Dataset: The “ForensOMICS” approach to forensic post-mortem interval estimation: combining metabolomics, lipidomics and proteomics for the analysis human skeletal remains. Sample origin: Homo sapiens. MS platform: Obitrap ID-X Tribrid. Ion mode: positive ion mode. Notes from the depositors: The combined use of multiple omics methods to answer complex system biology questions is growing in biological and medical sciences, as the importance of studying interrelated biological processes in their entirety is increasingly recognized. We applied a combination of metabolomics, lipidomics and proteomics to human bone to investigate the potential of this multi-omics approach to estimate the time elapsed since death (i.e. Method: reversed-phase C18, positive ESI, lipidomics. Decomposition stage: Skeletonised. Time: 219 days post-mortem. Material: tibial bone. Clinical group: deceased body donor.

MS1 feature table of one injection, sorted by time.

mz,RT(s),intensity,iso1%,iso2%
534.390,234,3.0e5,-,-
599.412,234,2.9e5,-,-
1029.655,234,2.8e5,-,-
453.339,234,2.8e5,-,-
519.381,237,3.4e5,29,-
1005.665,237,9.3e5,65,26
1028.650,237,8.1e5,-,-
490.427,237,6.5e5,31,-
708.565,237,6.0e5,50,-
487.362,237,5.7e5,-,-
691.538,237,5.5e5,54,-
1124.826,237,5.1e5,-,-
1096.795,237,4.9e5,52,-
1051.726,237,4.8e5,-,-
1008.744,237,4.5e5,-,-
658.476,237,4.4e5,-,-
576.414,237,4.1e5,-,-
1140.821,237,3.8e5,-,-
1184.847,237,3.5e5,-,-
1169.856,237,3.3e5,-,-
708.493,237,3.2e5,-,-
408.281,237,3.2e5,-,-
713.520,237,2.7e5,-,-
616.580,237,2.7e5,-,-
1041.636,237,2.5e5,-,-
473.320,237,2.5e5,-,-
888.615,237,2.2e5,-,-
1077.742,237,1.8e5,-,-
1063.707,238,9.6e5,39,-
518.377,238,4.2e5,-,-
472.417,239,2.2e5,-,-
368.427,240,5.5e5,32,-
431.354,240,2.0e5,-,-
640.538,242,9.1e5,40,-
535.376,242,8.0e5,27,-
618.478,242,4.1e5,-,-
506.341,242,2.4e5,-,-
429.374,243,5.0e5,34,-
460.417,243,4.7e5,34,-
684.541,243,2.1e5,44,-
1075.648,243,2.1e5,75,-
753.630,245,5.9e5,26,-
1053.665,245,5.6e5,72,-
508.459,245,4.6e5,-,-
738.612,245,4.3e5,-,-
539.386,245,4.0e5,-,-
492.458,245,3.6e5,32,-
680.478,245,3.3e5,-,-
768.643,245,2.7e5,-,-
616.961,245,2.6e5,-,-
485.358,245,2.6e5,-,-
651.793,245,2.2e5,-,-
651.485,245,2.0e5,-,-
1032.685,245,2.0e5,-,-
492.867,245,1.9e5,-,-
727.536,247,3.5e5,48,-
459.304,247,2.4e5,-,-
778.644,247,2.3e5,47,-
1031.682,247,3.4e5,-,-
365.391,247,3.4e5,-,-
822.576,247,3.0e5,-,-
621.527,247,2.5e5,-,-
476.331,247,2.1e5,-,-
549.064,248,3.1e5,-,-
596.511,248,6.0e5,44,-
643.439,248,2.1e5,-,-
999.685,249,6.2e5,-,-
994.731,249,2.1e5,72,-
977.703,249,8.9e5,69,-
636.498,249,2.7e5,-,-
509.700,249,2.0e5,-,-
463.345,249,1.8e5,-,-
512.388,250,1.9e5,-,-
1022.761,250,7.7e5,60,-
597.485,252,2.2e5,-,-
510.438,254,9.6e5,-,-
1005.646,254,6.8e5,70,33
566.501,254,3.9e5,-,-
660.988,254,3.8e5,-,-
554.428,254,3.7e5,36,-
480.391,254,3.7e5,-,-
713.012,254,3.6e5,-,-
815.080,254,3.2e5,-,-
660.518,254,3.1e5,-,-
909.624,254,2.9e5,70,-
453.400,254,2.9e5,-,-
392.375,254,2.6e5,-,-
784.067,254,2.6e5,-,-
666.555,254,2.4e5,-,-
470.854,254,2.3e5,-,-
594.948,254,2.2e5,-,-
602.946,254,2.1e5,-,-
461.365,254,2.0e5,-,-
642.568,254,2.0e5,-,-
444.334,254,2.0e5,-,-
520.335,254,1.9e5,-,-
612.506,254,1.9e5,-,-
422.386,254,1.0e6,27,-
834.617,254,9.7e5,28,-
857.601,254,9.7e5,102,-
